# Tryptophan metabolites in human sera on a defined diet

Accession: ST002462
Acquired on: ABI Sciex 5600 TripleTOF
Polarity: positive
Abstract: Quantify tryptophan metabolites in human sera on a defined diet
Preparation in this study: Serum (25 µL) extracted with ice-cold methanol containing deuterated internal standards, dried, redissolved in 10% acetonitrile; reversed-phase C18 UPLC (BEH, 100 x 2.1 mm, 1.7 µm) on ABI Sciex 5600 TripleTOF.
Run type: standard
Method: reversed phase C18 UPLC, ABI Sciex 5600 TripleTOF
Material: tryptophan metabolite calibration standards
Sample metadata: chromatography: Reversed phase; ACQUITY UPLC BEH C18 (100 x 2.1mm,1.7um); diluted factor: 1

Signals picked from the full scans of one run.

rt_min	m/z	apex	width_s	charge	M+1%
14.99	327.291	3.8e2	9	-	-
14.99	261.179	3.6e2	14	-	-
15.22	283.298	6.4e2	14	-	-
15.22	265.285	5.2e2	14	-	-
15.22	331.266	2.5e2	16	-	-
15.22	311.219	2.3e2	14	-	-
15.26	414.324	1.4e3	9	1	26
15.26	217.130	8.5e2	16	-	-
15.26	305.196	6.1e2	9	1	20
15.26	441.357	5.3e2	11	1	30
15.26	239.118	5.1e2	9	-	-
15.26	114.102	4.7e2	14	-	-
15.26	136.126	4.2e2	18	-	-
15.26	100.966	3.7e2	14	-	-
15.26	436.400	3.6e2	34	-	-
15.26	218.136	3.1e2	16	-	-
15.26	236.195	2.7e2	23	-	-
15.26	251.213	2.6e2	18	-	-
15.26	90.515	2.6e2	14	-	-
15.26	336.172	2.6e2	11	-	-
15.26	311.185	2.6e2	28	-	-
15.26	234.118	2.4e2	14	-	-
15.26	199.117	2.4e2	18	-	-
15.30	55.045	4.9e2	60	-	-
15.30	321.279	4.5e2	9	-	-
15.30	69.998	3.8e2	11	-	-
15.30	281.282	2.9e2	9	-	-
15.41	315.214	1.4e3	14	1	27
15.41	117.081	3.1e2	9	-	-
15.45	309.243	2.6e3	14	-	-
15.45	199.193	4.6e2	9	-	-
15.45	111.127	3.9e2	9	-	-
15.56	429.375	1.0e3	14	1	26
15.56	473.407	9.4e2	14	-	-
15.56	385.343	9.2e2	11	-	-
15.56	341.310	5.7e2	11	-	-
15.56	415.323	3.6e2	14	-	-
15.56	336.169	2.9e2	16	-	-
15.56	297.275	2.6e2	11	-	-
15.56	468.453	2.6e2	16	-	-
15.56	283.210	2.5e2	21	-	-
15.79	441.352	4.1e2	16	-	-
15.79	236.195	3.9e2	11	-	-
15.79	449.211	3.6e2	14	-	-
15.79	90.515	2.5e2	9	-	-
15.91	279.193	4.3e2	16	-	-
15.91	341.311	3.6e2	9	-	-
15.91	297.278	3.5e2	16	-	-
15.95	335.169	7.8e2	9	-	-
15.95	429.298	3.0e2	9	-	-
15.95	285.315	2.7e2	9	-	-
15.95	311.295	2.4e2	7	-	-
16.10	359.361	4.8e2	18	1	26
16.14	341.349	8.8e2	14	1	21
16.14	381.346	2.6e2	9	-	-
16.18	261.163	4.3e2	18	-	-
16.22	255.227	1.2e3	9	-	-
16.22	255.729	8.4e2	7	-	-
16.22	300.182	2.4e2	37	-	-
16.37	213.134	2.7e2	48	-	-
16.41	122.108	3.0e3	14	1	11
16.41	124.976	7.9e2	28	-	-
16.41	126.973	4.5e2	25	-	-
16.41	415.327	4.2e2	21	-	-
16.41	167.088	4.1e2	32	-	-
16.41	100.965	3.7e2	41	-	-
16.41	69.999	3.5e2	18	-	-
16.41	130.062	2.9e2	32	-	-
16.41	143.973	2.8e2	51	-	-
16.41	115.974	2.7e2	51	-	-
16.41	84.003	2.6e2	21	-	-
16.48	124.099	1.2e3	21	1	11
16.48	108.090	1.0e3	14	1	8
16.48	441.356	8.0e2	21	1	27
16.48	419.370	6.8e2	12	1	20
16.48	195.124	6.7e2	28	1	20
16.48	173.097	6.1e2	37	-	-
16.48	114.102	5.0e2	23	-	-
16.48	150.143	4.6e2	51	-	-
16.48	385.356	3.2e2	16	1	38
16.48	313.183	3.1e2	21	-	-
16.48	429.296	3.0e2	18	1	39
16.48	315.215	2.8e2	23	-	-
16.48	333.319	2.8e2	14	-	-
16.48	383.346	2.6e2	34	-	-
16.48	241.281	2.4e2	23	-	-
16.52	387.305	4.1e2	11	-	-
16.52	409.322	4.0e2	16	-	-
16.60	487.426	1.9e3	14	1	30
16.60	355.327	8.6e2	9	1	28
16.60	251.156	2.9e2	32	-	-
16.64	443.394	1.1e3	16	-	-
16.64	338.385	1.1e3	30	-	-
16.64	399.360	9.9e2	16	-	-
16.64	311.296	5.5e2	14	-	-
16.71	427.301	5.1e2	9	1	20
16.91	256.294	3.5e2	11	-	-
16.94	394.354	2.7e2	16	-	-
17.02	357.193	3.4e2	53	-	-
17.10	358.179	3.8e2	30	-	-
